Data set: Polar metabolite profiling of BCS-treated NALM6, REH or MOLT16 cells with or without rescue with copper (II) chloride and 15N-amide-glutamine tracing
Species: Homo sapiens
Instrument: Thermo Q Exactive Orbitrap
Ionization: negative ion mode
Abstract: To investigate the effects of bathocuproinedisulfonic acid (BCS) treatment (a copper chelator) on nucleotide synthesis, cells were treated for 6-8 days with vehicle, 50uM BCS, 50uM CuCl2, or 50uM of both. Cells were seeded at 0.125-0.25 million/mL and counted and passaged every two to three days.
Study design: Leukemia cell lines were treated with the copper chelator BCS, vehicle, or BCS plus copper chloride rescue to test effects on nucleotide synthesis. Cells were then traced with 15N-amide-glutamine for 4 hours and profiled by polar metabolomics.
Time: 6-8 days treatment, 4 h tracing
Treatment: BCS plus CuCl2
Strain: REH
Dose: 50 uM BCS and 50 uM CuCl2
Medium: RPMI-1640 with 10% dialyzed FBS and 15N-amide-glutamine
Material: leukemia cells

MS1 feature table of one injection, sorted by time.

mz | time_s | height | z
140.037 | 439 | 2.8e5 | -
200.021 | 439 | 2.8e5 | -
202.037 | 439 | 2.7e5 | -
200.058 | 439 | 2.6e5 | -
273.026 | 439 | 2.3e5 | -
168.985 | 439 | 2.3e5 | -
353.073 | 439 | 2.0e5 | -
159.998 | 439 | 1.9e5 | -
182.047 | 439 | 1.8e5 | -
313.068 | 439 | 1.8e5 | -
197.979 | 439 | 1.7e5 | -
283.094 | 439 | 1.6e5 | -
272.042 | 439 | 1.6e5 | -
242.068 | 439 | 1.6e5 | -
341.100 | 439 | 1.5e5 | -
411.051 | 439 | 1.5e5 | -
493.065 | 441 | 1.8e6 | -
518.964 | 441 | 1.5e6 | 1
307.068 | 441 | 5.6e5 | 1
257.031 | 441 | 3.1e5 | -
429.080 | 441 | 2.1e5 | -
563.107 | 441 | 1.9e5 | -
425.085 | 441 | 1.8e5 | -
431.095 | 441 | 1.9e6 | 1
87.009 | 441 | 1.6e6 | -
171.042 | 441 | 5.6e5 | -
492.068 | 441 | 5.0e5 | -
353.037 | 441 | 4.8e5 | -
485.079 | 441 | 4.2e5 | -
289.057 | 441 | 3.6e5 | -
188.021 | 441 | 2.9e5 | -
353.008 | 441 | 2.9e5 | -
319.068 | 441 | 2.6e5 | -
154.982 | 441 | 2.2e5 | -
349.039 | 441 | 2.1e5 | -
463.055 | 441 | 2.1e5 | -
334.991 | 441 | 1.9e5 | -
118.053 | 441 | 1.9e5 | -
231.983 | 441 | 1.6e5 | -
275.980 | 442 | 8.7e5 | -
360.026 | 442 | 3.4e5 | -
504.081 | 442 | 3.2e5 | -
361.023 | 442 | 1.5e6 | 1
187.099 | 442 | 6.6e5 | -
181.027 | 442 | 3.8e5 | -
381.041 | 442 | 3.5e5 | -
113.998 | 442 | 3.3e5 | -
136.042 | 442 | 2.7e5 | -
124.042 | 442 | 2.2e5 | -
154.964 | 442 | 1.8e5 | -
231.990 | 442 | 1.5e5 | -
582.979 | 442 | 1.5e5 | -
274.482 | 443 | 1.6e5 | -
593.960 | 444 | 5.7e5 | 1
315.017 | 444 | 4.5e5 | -
296.476 | 444 | 4.4e5 | -
201.053 | 444 | 3.7e5 | -
131.000 | 444 | 3.2e5 | -
191.011 | 444 | 2.8e5 | -
143.109 | 444 | 2.7e5 | -
182.996 | 444 | 2.5e5 | -
158.047 | 444 | 2.2e5 | -
104.036 | 444 | 2.0e5 | -
139.991 | 444 | 1.8e5 | -
395.173 | 444 | 1.7e5 | -
367.007 | 445 | 6.7e5 | -
181.063 | 445 | 3.4e5 | -
608.975 | 445 | 2.5e5 | -
245.079 | 445 | 2.3e5 | -
293.998 | 445 | 1.6e5 | -
217.017 | 445 | 1.6e5 | -
100.012 | 445 | 1.6e5 | -
405.029 | 446 | 7.6e5 | 1
406.993 | 446 | 1.9e5 | -
425.004 | 446 | 1.8e5 | -
126.907 | 447 | 9.3e5 | -
71.014 | 447 | 6.9e5 | -
212.058 | 447 | 2.8e5 | -
387.821 | 447 | 1.9e5 | -
421.003 | 447 | 1.6e5 | -
586.993 | 448 | 1.6e6 | 1
278.013 | 448 | 1.5e6 | 1
322.003 | 448 | 2.1e6 | 1
144.032 | 448 | 2.9e5 | -
151.063 | 448 | 2.0e5 | -
213.042 | 448 | 1.5e5 | -
193.009 | 448 | 1.5e5 | -
100.986 | 448 | 1.5e5 | -
289.030 | 449 | 1.7e6 | -
228.997 | 449 | 1.6e6 | 1
317.052 | 449 | 3.3e5 | -
99.009 | 450 | 2.3e6 | -
242.029 | 450 | 1.8e6 | 1
265.057 | 450 | 1.2e6 | 1
319.988 | 450 | 7.7e5 | 1
219.052 | 450 | 4.3e5 | -
152.037 | 450 | 4.2e5 | -
245.040 | 450 | 4.1e5 | -
514.031 | 450 | 3.9e5 | 1
191.031 | 450 | 3.7e5 | -
